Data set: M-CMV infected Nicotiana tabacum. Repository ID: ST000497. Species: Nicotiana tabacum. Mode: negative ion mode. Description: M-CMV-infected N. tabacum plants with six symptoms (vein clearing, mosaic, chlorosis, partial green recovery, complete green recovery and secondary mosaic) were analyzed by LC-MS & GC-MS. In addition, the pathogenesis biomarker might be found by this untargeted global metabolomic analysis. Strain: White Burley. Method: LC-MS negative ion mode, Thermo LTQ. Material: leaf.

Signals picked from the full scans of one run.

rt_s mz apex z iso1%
115 289.2 1.1e3 - -
115 382.3 1.1e3 - -
115 346.2 1.0e3 - -
115 373.2 8.3e2 - -
115 304.1 7.4e2 - -
115 540.4 5.9e2 - -
115 307.2 2.8e3 1 21
115 256.2 2.8e3 - -
115 249.1 2.4e3 - -
115 230.0 2.0e3 - -
115 231.0 1.7e3 - -
115 344.2 1.6e3 - -
115 240.1 1.5e3 - -
115 218.1 1.4e3 - -
115 229.1 1.4e3 - -
115 315.0 1.3e3 - -
115 384.3 1.2e3 - -
115 359.2 1.2e3 - -
115 241.2 1.2e3 - -
115 357.2 1.1e3 - -
115 385.2 1.1e3 - -
115 257.1 1.0e3 - -
115 217.1 9.8e2 - -
115 243.1 9.8e2 - -
115 242.1 9.5e2 - -
115 290.0 9.4e2 - -
115 452.2 8.8e2 - -
115 228.1 8.7e2 - -
115 274.2 8.5e2 - -
115 216.1 7.6e2 - -
115 383.3 7.4e2 - -
115 553.2 7.3e2 - -
115 554.4 6.2e2 - -
115 215.1 6.2e2 - -
115 341.3 6.1e2 - -
115 246.1 6.0e2 - -
115 443.4 5.5e2 - -
115 303.1 5.4e2 - -
115 414.4 5.2e2 - -
115 539.4 5.0e2 - -
115 444.2 5.0e2 - -
115 291.1 4.9e2 - -
115 302.2 4.7e2 - -
115 451.2 4.7e2 - -
115 233.1 2.2e3 - -
115 400.1 6.0e2 - -
115 334.1 4.7e2 - -
115 322.4 4.6e2 - -
116 176.2 2.1e3 - -
116 333.1 1.2e3 - -
116 323.2 9.9e2 - -
116 420.9 7.7e2 1 36
116 306.0 5.4e2 - -
116 400.8 5.0e2 - -
116 270.2 4.0e3 - -
116 236.2 2.9e3 - -
116 551.2 1.5e3 1 27
116 358.2 1.4e3 - -
116 325.4 1.1e3 - -
116 210.0 9.9e2 - -
116 351.0 8.8e2 - -
116 370.1 4.7e2 - -
116 435.1 4.6e2 - -
117 222.1 2.1e3 - -
117 403.1 1.6e3 1 37
117 248.1 1.3e3 - -
117 247.1 1.2e3 - -
117 208.0 1.1e3 - -
117 326.1 1.0e3 - -
117 296.1 7.4e2 - -
117 224.0 6.9e2 - -
117 238.0 6.4e2 - -
117 388.5 4.7e2 - -
117 544.2 8.3e2 - -
118 515.3 1.4e3 1 38
118 419.2 9.4e2 1 35
118 314.6 6.9e2 - -
118 500.1 5.6e2 - -
118 335.2 4.9e2 - -
119 327.1 1.5e3 - -
119 265.2 1.4e3 - -
119 329.2 1.1e3 - -
119 267.1 8.1e2 - -
119 328.3 7.3e2 - -
119 331.2 6.2e2 - -
119 90.2 2.7e3 - -
119 266.1 1.3e3 - -
119 535.1 1.1e3 - -
120 504.2 2.3e3 - -
120 278.2 8.1e2 - -
120 431.2 7.6e2 - -
120 377.2 5.6e2 1 26
120 401.1 1.1e3 - -
120 481.2 1.0e3 - -
120 295.1 8.9e2 - -
120 398.1 8.3e2 - -
120 317.0 6.2e2 - -
120 309.1 6.2e2 - -
120 513.0 4.9e2 - -
121 160.2 9.0e2 - -
121 275.0 6.6e2 - -
121 324.2 6.0e2 - -
121 482.1 5.6e2 - -
121 296.2 5.4e2 - -
121 402.2 5.1e2 - -
121 592.2 1.6e3 - -
121 436.3 1.5e3 1 34
121 403.1 1.4e3 1 35
121 345.1 1.0e3 - -
121 536.1 5.1e2 - -
122 86.4 1.9e3 - -
122 445.3 9.8e2 - -
123 317.8 6.0e2 - -
123 352.4 5.0e2 - -
123 287.2 5.9e2 - -
123 372.2 4.7e2 - -
124 504.2 3.3e3 1 22
124 407.1 1.2e3 - -
124 382.2 8.6e2 - -
124 319.3 6.7e2 - -
124 292.4 6.2e2 - -
124 769.4 5.8e2 - -
124 408.5 5.5e2 - -
124 353.1 3.5e3 - -
124 449.2 1.9e3 1 30
124 224.0 8.4e2 - -
124 156.1 7.0e2 - -
125 499.1 8.9e2 - -
125 294.0 1.2e3 - -
125 411.1 5.6e2 - -
125 340.7 5.4e2 - -
125 679.3 5.0e2 - -
126 506.3 7.9e2 - -
126 337.2 2.6e3 1 28
126 544.0 2.0e3 1 17
126 359.1 7.4e2 - -
127 182.0 3.1e3 - -
127 295.6 2.8e3 - -
127 289.2 1.5e3 - -
127 688.2 1.4e3 1 42
128 401.1 6.6e2 - -
128 595.4 8.1e2 1 36
129 188.1 3.5e3 - -
129 220.3 6.8e2 - -
129 471.3 5.1e2 - -
129 288.0 5.1e2 - -
129 682.8 4.9e2 - -
129 349.4 4.7e2 - -
129 529.2 3.7e3 1 30
129 307.8 2.7e3 - -
129 331.1 2.5e3 1 16
129 231.1 2.0e3 - -
129 322.0 1.0e3 - -
129 266.1 1.0e3 - -
129 307.1 8.0e2 - -
129 272.1 7.4e2 - -
129 313.1 6.6e2 - -
129 686.4 6.6e2 - -
129 259.1 6.5e2 - -
129 493.3 4.6e2 - -
130 201.2 2.1e3 - -
130 271.2 2.1e3 - -
130 382.1 1.9e3 - -
130 244.1 1.9e3 - -
130 248.2 1.7e3 - -
130 858.4 1.4e3 - -
130 321.3 1.2e3 - -
130 383.1 1.0e3 - -
130 258.2 1.0e3 - -
130 240.1 9.3e2 - -
130 384.1 8.3e2 - -
130 262.2 8.0e2 - -
130 302.2 7.1e2 - -
130 388.2 6.5e2 - -
130 447.3 6.3e2 - -
130 356.6 6.1e2 - -
130 503.1 5.8e2 - -
130 857.9 4.9e2 - -
130 414.5 4.2e3 - -
130 292.1 3.8e3 1 27
130 253.2 3.7e3 - -
130 663.4 3.0e3 - -
130 222.2 2.3e3 - -
130 246.2 2.2e3 - -
130 623.1 1.5e3 - -
130 873.0 1.2e3 - -
130 446.3 1.2e3 - -
130 621.6 8.8e2 - -
130 263.1 8.4e2 - -
130 879.4 8.2e2 - -
130 668.8 7.6e2 - -
130 381.4 6.8e2 - -
130 394.2 6.6e2 - -
130 280.1 5.9e2 - -
130 853.9 4.9e2 - -
130 376.3 4.8e2 - -
130 861.7 4.6e2 - -
130 438.3 3.1e3 - -
130 454.2 1.9e3 - -
130 230.1 1.6e3 - -
130 291.2 1.5e3 - -
130 265.2 1.0e3 - -
130 264.2 9.4e2 - -
130 396.3 8.3e2 - -
130 395.1 8.2e2 - -
130 479.3 5.2e2 - -
130 878.4 5.0e2 - -
130 324.3 4.7e2 - -
131 412.2 1.9e3 1 37
131 247.1 8.9e2 - -
131 410.2 6.9e2 - -
131 453.4 5.7e2 - -
131 894.7 5.3e2 - -
131 289.0 4.2e3 1 20
131 386.3 1.9e3 - -
131 451.1 1.3e3 - -
131 335.2 9.4e2 - -
131 314.3 7.4e2 - -
131 243.1 6.7e2 - -
131 434.3 6.1e2 - -
131 287.1 5.9e2 - -
132 245.1 3.5e3 - -
132 288.4 6.9e2 - -
132 372.9 6.8e2 - -
132 485.5 6.6e2 - -
132 423.2 2.1e3 1 26
132 311.1 1.4e3 1 15
132 244.4 6.8e2 - -
132 486.4 6.7e2 - -
132 688.2 5.9e2 - -
133 357.2 7.1e2 - -
133 258.9 6.2e2 - -
133 605.2 4.9e2 - -
134 411.2 6.7e2 - -
134 735.6 4.9e2 - -
134 288.9 1.6e3 - -
134 288.2 6.0e2 - -
134 260.2 5.4e2 - -
135 268.1 1.0e3 - -
135 351.2 2.7e3 1 26
135 389.1 8.2e2 - -
136 417.3 1.7e3 - -
136 692.5 5.1e2 - -
136 86.3 1.3e3 - -
136 270.2 9.7e2 - -
136 461.2 6.8e2 - -
137 431.1 2.3e3 1 29
137 390.1 1.9e3 - -
137 350.3 1.8e3 - -
137 398.7 1.6e3 - -
137 407.1 1.5e3 1 35
137 414.0 1.3e3 - -
137 421.0 1.2e3 - -
137 705.7 1.2e3 - -
137 406.2 8.6e2 - -
137 467.6 7.4e2 - -
137 737.1 6.9e2 - -
137 453.0 5.0e2 - -
137 385.2 1.4e3 - -
137 336.3 1.3e3 - -
137 430.4 1.2e3 - -
137 415.2 1.0e3 - -
137 388.2 6.4e2 - -
138 250.3 1.8e3 - -
138 321.2 1.1e3 1 24
138 448.3 8.0e2 - -
138 347.1 6.3e2 - -
138 330.2 5.5e2 - -
138 360.5 5.1e2 - -
138 409.1 4.7e2 - -
138 111.2 2.3e3 - -
138 132.2 2.1e3 - -
138 215.1 9.3e2 - -
138 455.2 8.0e2 - -
138 508.8 4.9e2 - -
139 592.3 1.5e3 1 37
139 393.1 1.3e3 - -
139 343.1 6.5e2 - -
139 307.2 3.8e3 - -
139 359.2 9.9e2 - -
139 513.2 7.9e2 - -
139 491.2 7.4e2 - -
139 272.2 5.7e2 - -
139 585.3 5.3e2 - -
139 363.2 5.3e2 - -
140 279.2 3.2e3 1 28
140 784.3 1.3e3 1 41
140 289.1 7.2e2 - -
140 375.1 6.2e2 - -
140 265.0 3.1e3 - -
140 417.3 2.1e3 1 31
140 349.2 1.0e3 - -
140 160.2 7.6e2 - -
140 462.1 6.3e2 - -
140 317.8 5.4e2 - -
140 605.2 5.1e2 - -
140 428.5 4.9e2 - -
140 530.2 4.9e2 - -
141 358.3 4.6e2 - -
142 529.3 5.6e2 - -
142 589.2 9.6e2 - -
142 548.2 8.9e2 1 47
142 564.2 8.1e2 - -
142 445.2 4.9e2 - -
143 588.9 6.0e2 - -
143 471.1 1.2e3 1 32
143 407.2 7.3e2 - -
143 317.5 6.3e2 - -
143 319.6 5.4e2 - -
144 431.2 2.9e3 1 18
144 90.2 2.5e3 - -
144 390.1 2.3e3 1 37
144 414.1 1.7e3 - -
144 404.2 1.4e3 - -
144 419.3 1.1e3 - -
144 406.2 1.0e3 - -
144 356.2 9.6e2 - -
144 371.1 7.6e2 - -
144 405.1 7.2e2 - -
144 372.2 7.0e2 - -
144 775.3 6.0e2 - -
144 482.1 5.9e2 - -
144 367.1 2.9e3 - -
144 386.2 2.5e3 1 26
144 323.1 1.6e3 - -
144 467.8 8.4e2 - -
145 359.2 9.8e2 1 29
145 333.2 7.4e2 - -
145 362.2 7.3e2 - -
145 377.1 6.2e2 - -
145 363.2 6.0e2 - -
145 385.3 5.4e2 - -
145 424.3 5.0e2 - -
145 383.0 6.1e2 - -
145 525.6 5.1e2 - -
145 365.2 5.0e2 - -
146 160.3 1.2e3 - -
146 420.7 1.2e3 - -
146 400.1 6.8e2 - -
146 458.3 5.4e2 - -
146 486.3 1.6e3 - -
146 433.2 6.0e2 - -
146 441.3 5.2e2 - -
146 259.0 4.8e2 - -
147 819.0 2.4e3 1 42
147 436.1 2.2e3 - -
147 420.3 5.7e2 - -
147 457.3 4.6e2 - -
147 194.1 8.2e2 - -
147 509.2 7.5e2 1 33
147 272.9 4.8e2 - -
147 512.3 4.6e2 - -
148 238.9 2.6e3 - -
148 298.1 9.9e2 - -
148 212.1 9.1e2 - -
148 442.4 6.2e2 - -
148 317.8 6.0e2 - -
148 343.0 4.8e2 - -
148 533.1 1.3e3 1 32
148 344.2 9.8e2 - -
148 514.3 7.6e2 - -
148 361.0 7.5e2 - -
148 537.3 6.8e2 1 41
149 515.1 1.9e3 1 31
149 221.0 1.0e3 - -
149 258.6 7.2e2 - -
149 226.1 6.6e2 - -
149 437.1 5.8e2 - -
149 257.2 5.5e2 - -
149 306.2 4.7e2 - -
149 397.3 8.8e2 - -
149 573.4 6.5e2 - -
149 438.1 5.7e2 - -
150 474.5 4.9e2 - -
150 417.3 1.9e3 1 43
150 439.3 6.4e2 - -
150 416.4 5.6e2 - -
150 554.2 5.0e2 - -
151 430.2 1.5e3 - -
151 493.2 4.9e2 - -
151 464.5 4.7e2 - -
151 521.2 2.1e3 - -
151 373.0 7.5e2 - -
151 522.7 6.2e2 - -
151 424.3 4.9e2 - -
151 395.2 4.9e2 - -
151 294.1 4.9e2 - -
152 356.1 1.2e3 - -
152 316.8 5.2e2 - -
153 344.2 2.2e3 1 33
153 567.2 4.7e2 - -
153 397.1 1.1e3 - -
153 160.2 1.0e3 - -
153 433.3 8.8e2 - -
154 368.1 2.2e3 1 20
154 361.2 7.6e2 - -
154 715.4 7.5e2 - -
154 259.0 7.0e2 - -
154 314.2 5.4e2 - -
154 450.9 5.1e2 - -
